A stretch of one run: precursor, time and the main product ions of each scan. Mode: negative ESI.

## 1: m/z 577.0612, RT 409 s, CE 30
122.9754; 4
125.0241; 7
134.9756; 4
148.9912; 8
152.9860; 11
164.9863; 24
182.9969; 5
206.9969; 11
225.0077; 100
243.0184; 10
277.2180; 13
299.0445; 21
577.0657; 3

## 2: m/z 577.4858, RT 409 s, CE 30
122.9753; 5
125.0240; 7
134.9756; 4
148.9912; 9
152.9861; 13
164.9861; 28
182.9969; 6
206.9968; 11
225.0076; 100
243.0182; 10
277.2176; 14
299.0447; 22

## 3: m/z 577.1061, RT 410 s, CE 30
122.9752; 4
125.0241; 7
134.9753; 4
148.9912; 7
152.9859; 11
164.9862; 24
182.9968; 5
206.9967; 9
225.0075; 100
243.0180; 9
277.2176; 13
299.0444; 22

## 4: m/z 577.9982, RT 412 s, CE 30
125.0243; 8
134.9750; 6
148.9908; 10
152.9857; 11
164.9861; 26
165.9888; 7
206.9973; 9
225.0077; 100
226.0106; 36
243.0169; 7
277.2172; 6
278.2213; 11
299.0446; 18
300.0479; 14

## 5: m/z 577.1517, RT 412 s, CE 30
122.9754; 3
125.0239; 7
134.9753; 4
148.9910; 8
152.9860; 11
164.9860; 25
182.9966; 3
206.9969; 10
225.0076; 100
243.0183; 6
277.2175; 11
299.0446; 23
577.1500; 18

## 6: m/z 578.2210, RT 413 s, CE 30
125.0240; 8
148.9911; 8
152.9860; 11
164.9860; 26
165.9890; 6
206.9970; 10
225.0074; 100
226.0109; 32
243.0182; 5
278.2215; 10
299.0438; 23
300.0484; 11

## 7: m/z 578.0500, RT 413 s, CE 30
125.0241; 7
148.9913; 8
152.9861; 12
164.9861; 30
165.9896; 7
206.9964; 9
225.0075; 100
225.0991; 6
226.0107; 35
243.0181; 7
277.2167; 5
278.2211; 9
299.0442; 21
300.0474; 13

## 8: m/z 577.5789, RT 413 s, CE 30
122.9760; 4
125.0238; 8
134.9755; 5
148.9910; 9
152.9861; 13
164.9862; 30
206.9971; 9
225.0076; 100
243.0182; 5
277.2177; 11
299.0446; 22

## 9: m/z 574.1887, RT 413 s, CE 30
100.9327; 41
164.9060; 61
171.0059; 32
172.9521; 35
206.9153; 50
236.9247; 64
252.9188; 20
400.2227; 77
448.1345; 35
464.1312; 45
465.1384; 43
466.1468; 41
483.1525; 100
538.1691; 71
574.1849; 53

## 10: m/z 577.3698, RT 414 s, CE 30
122.9752; 4
125.0241; 8
134.9755; 4
148.9909; 10
152.9859; 12
164.9860; 29
206.9969; 11
225.0074; 100
243.0181; 3
277.2177; 11
299.0447; 24
577.3695; 8

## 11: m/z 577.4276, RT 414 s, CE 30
122.9755; 3
125.0240; 7
134.9753; 5
148.9911; 9
152.9861; 12
164.9861; 31
206.9969; 10
225.0075; 100
277.2174; 10
299.0446; 26
577.4269; 6

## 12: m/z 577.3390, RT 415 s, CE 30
122.9752; 3
125.0241; 8
134.9752; 4
148.9911; 9
152.9861; 12
164.9860; 32
206.9968; 11
225.0075; 100
277.2174; 12
299.0444; 27

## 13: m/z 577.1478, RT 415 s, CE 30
125.0240; 7
134.9756; 4
148.9909; 8
152.9857; 10
164.9860; 27
206.9968; 11
225.0075; 100
277.2174; 10
299.0445; 25
577.1479; 29

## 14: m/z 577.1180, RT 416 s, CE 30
122.9754; 3
125.0239; 8
134.9754; 4
148.9910; 8
152.9858; 12
164.9861; 29
206.9972; 10
225.0075; 100
277.2177; 10
299.0445; 25

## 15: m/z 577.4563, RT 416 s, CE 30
122.9759; 5
125.0243; 8
134.9756; 6
148.9912; 9
152.9860; 13
164.9862; 31
206.9972; 10
225.0076; 100
277.2180; 11
299.0446; 26

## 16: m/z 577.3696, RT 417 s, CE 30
122.9753; 3
125.0241; 7
134.9757; 5
148.9912; 9
152.9861; 11
164.9861; 30
206.9971; 11
225.0075; 100
277.2172; 9
299.0446; 26
577.3697; 4

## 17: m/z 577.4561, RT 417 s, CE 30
122.9753; 4
125.0240; 8
134.9754; 5
148.9913; 11
152.9860; 12
164.9860; 31
206.9966; 11
225.0075; 100
277.2175; 11
299.0443; 26

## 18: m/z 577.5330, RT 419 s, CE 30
122.9755; 4
125.0239; 7
134.9753; 4
148.9913; 10
152.9863; 12
164.9860; 34
206.9968; 11
225.0075; 100
225.1022; 6
277.2177; 10
299.0443; 26

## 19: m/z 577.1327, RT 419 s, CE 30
125.0242; 8
134.9755; 6
148.9910; 10
152.9861; 11
164.9861; 30
206.9970; 11
225.0076; 100
277.2174; 11
299.0449; 26
577.1339; 5

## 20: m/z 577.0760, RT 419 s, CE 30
125.0241; 8
134.9757; 5
148.9908; 8
152.9859; 10
164.9859; 30
206.9970; 10
225.0076; 100
277.2181; 10
299.0448; 26

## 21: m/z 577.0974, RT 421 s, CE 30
125.0240; 6
134.9755; 5
148.9912; 7
152.9860; 8
164.9861; 29
206.9971; 10
225.0075; 100
277.2173; 10
299.0450; 27

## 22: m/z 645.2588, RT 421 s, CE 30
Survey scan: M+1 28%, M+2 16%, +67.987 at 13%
225.0083; 4
299.0459; 3
577.2700; 100
577.4088; 3
577.4304; 2

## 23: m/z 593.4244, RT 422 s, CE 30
152.9956; 57
153.0708; 3
223.0012; 4
241.0120; 50
277.2176; 100
277.3358; 2
315.0490; 32
413.2098; 12

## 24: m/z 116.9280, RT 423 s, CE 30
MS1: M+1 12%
100.9245; 100

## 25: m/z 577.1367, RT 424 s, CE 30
122.9748; 5
125.0243; 6
134.9756; 5
148.9914; 8
152.9858; 11
164.9864; 28
206.9970; 11
225.0075; 100
277.2171; 12
299.0444; 26
577.1428; 4

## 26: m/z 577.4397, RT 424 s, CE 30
101.0243; 4
125.0241; 7
134.9760; 6
148.9917; 11
152.9861; 11
164.9861; 31
206.9967; 11
225.0076; 100
225.1017; 4
277.2170; 9
299.0450; 22
409.2953; 6
577.4457; 10

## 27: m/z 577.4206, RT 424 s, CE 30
106.9809; 4
125.0241; 7
134.9753; 4
148.9912; 7
152.9863; 12
164.9859; 30
206.9969; 10
225.0074; 100
277.2171; 11
299.0442; 25
409.2963; 6
577.4139; 10

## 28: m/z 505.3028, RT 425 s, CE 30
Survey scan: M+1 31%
113.0234; 10
152.9949; 10
231.0519; 5
249.0615; 15
255.2333; 100
277.2174; 97
279.2341; 4
280.2356; 19
505.3066; 10

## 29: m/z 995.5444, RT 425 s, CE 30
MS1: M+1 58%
187.1342; 39
533.2954; 25
661.3459; 9
735.3803; 42
831.4788; 14
905.5129; 100

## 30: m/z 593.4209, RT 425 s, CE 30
152.9955; 53
223.0030; 4
241.0122; 47
277.2175; 100
277.3196; 4
315.0490; 30
413.2113; 8

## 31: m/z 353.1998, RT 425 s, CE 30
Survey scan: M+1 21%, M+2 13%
191.0536; 23
353.2010; 100

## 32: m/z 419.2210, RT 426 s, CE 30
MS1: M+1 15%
251.2008; 100

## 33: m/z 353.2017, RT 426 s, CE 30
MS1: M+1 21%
206.7575; 6
353.2007; 100

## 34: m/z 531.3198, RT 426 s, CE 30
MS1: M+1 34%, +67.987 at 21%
113.0248; 19
178.8858; 22
249.0610; 10
281.2477; 100
531.3225; 20

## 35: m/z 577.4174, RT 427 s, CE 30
125.0239; 6
134.9759; 4
148.9908; 7
152.9858; 13
164.9863; 22
206.9964; 10
225.0074; 100
277.2166; 13
299.0462; 19
409.2986; 8
577.4099; 10

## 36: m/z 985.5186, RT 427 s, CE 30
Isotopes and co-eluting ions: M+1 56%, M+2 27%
985.5146; 100

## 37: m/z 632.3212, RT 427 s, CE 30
112.9843; 100

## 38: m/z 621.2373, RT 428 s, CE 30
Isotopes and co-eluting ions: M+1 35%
474.2133; 25
486.2044; 49
501.2305; 100
518.2372; 18
527.2101; 32
544.2153; 28
545.2202; 40
553.2681; 99
562.2269; 35

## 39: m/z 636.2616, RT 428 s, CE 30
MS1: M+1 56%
116.9285; 100
401.8720; 12
549.2164; 10

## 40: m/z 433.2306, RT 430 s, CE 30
152.9955; 100
154.9979; 18

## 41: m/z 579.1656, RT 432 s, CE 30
125.0245; 7
134.9762; 5
148.9908; 7
152.9859; 11
164.9861; 25
182.9977; 5
206.9967; 11
225.0074; 100
243.0184; 10
279.2327; 15
299.0446; 23

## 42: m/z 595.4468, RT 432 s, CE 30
152.9955; 100
153.0654; 3
171.0059; 3
223.0012; 17
241.0117; 45
259.0226; 3
279.2333; 98
279.3370; 5
315.0489; 39
333.0602; 4
595.4501; 2

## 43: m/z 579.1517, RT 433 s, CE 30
125.0240; 5
148.9914; 5
152.9861; 11
164.9860; 22
182.9979; 4
206.9971; 10
225.0074; 100
243.0189; 10
279.2336; 17
299.0447; 23
579.1462; 18

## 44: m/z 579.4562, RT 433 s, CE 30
125.0244; 7
134.9754; 4
148.9910; 8
152.9860; 13
164.9860; 23
182.9971; 4
206.9972; 12
225.0074; 100
243.0180; 9
279.2334; 15
299.0440; 22
579.4549; 21

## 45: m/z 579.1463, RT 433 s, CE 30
122.9757; 4
125.0241; 6
148.9910; 6
152.9860; 12
164.9861; 27
182.9969; 5
206.9970; 12
225.0073; 100
243.0178; 10
279.2334; 15
299.0439; 25
579.1530; 18

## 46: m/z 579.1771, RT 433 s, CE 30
125.0242; 7
148.9908; 7
152.9859; 11
164.9860; 26
182.9964; 5
206.9971; 8
225.0076; 100
243.0186; 10
279.2332; 17
299.0444; 24
579.1850; 14

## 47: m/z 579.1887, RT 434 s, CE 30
122.9758; 4
125.0238; 6
148.9913; 6
152.9862; 9
164.9859; 21
182.9968; 7
206.9969; 11
225.0076; 100
243.0180; 11
279.2334; 13
299.0444; 24
579.1879; 11

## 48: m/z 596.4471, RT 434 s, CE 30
152.9955; 100
153.9991; 15
171.0067; 5
223.0012; 15
224.0037; 3
241.0120; 31
242.0163; 12
259.0232; 3
279.2330; 33
280.2363; 78
315.0492; 30
316.0526; 18
333.0606; 3

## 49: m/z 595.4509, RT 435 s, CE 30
152.9955; 96
171.0057; 4
223.0014; 18
241.0121; 39
259.0231; 3
279.2332; 100
279.3346; 6
315.0492; 38
333.0597; 3

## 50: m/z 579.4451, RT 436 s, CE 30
122.9750; 5
125.0242; 7
134.9759; 4
148.9914; 8
152.9863; 13
164.9863; 24
182.9973; 4
206.9967; 8
225.0076; 100
243.0182; 10
279.2338; 16
299.0448; 20
579.4450; 10

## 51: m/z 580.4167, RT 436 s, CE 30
125.0231; 6
134.9750; 7
148.9909; 13
152.9863; 13
164.9862; 27
165.9894; 7
206.9963; 10
225.0077; 100
226.0101; 30
243.0173; 10
279.2325; 9
280.2362; 12
299.0464; 17
300.0485; 12
580.4130; 15

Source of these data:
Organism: Ipomoea batatas
Acquired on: Shimadzu LCMS-9030
Study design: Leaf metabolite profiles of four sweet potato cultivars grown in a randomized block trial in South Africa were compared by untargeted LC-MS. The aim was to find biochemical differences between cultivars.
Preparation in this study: Leaves ground in liquid nitrogen, extracted with 80% ice-cold methanol, sonicated, centrifuged, filtered (0.22 µm). Reversed-phase C18 UHPLC, Shimadzu LCMS-9030 qTOF, negative mode.
Run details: method: reversed-phase C18, negative mode, Shimadzu LCMS-9030 qTOF; material: leaves; extract: 80% methanol; strain: Bellevue
Project: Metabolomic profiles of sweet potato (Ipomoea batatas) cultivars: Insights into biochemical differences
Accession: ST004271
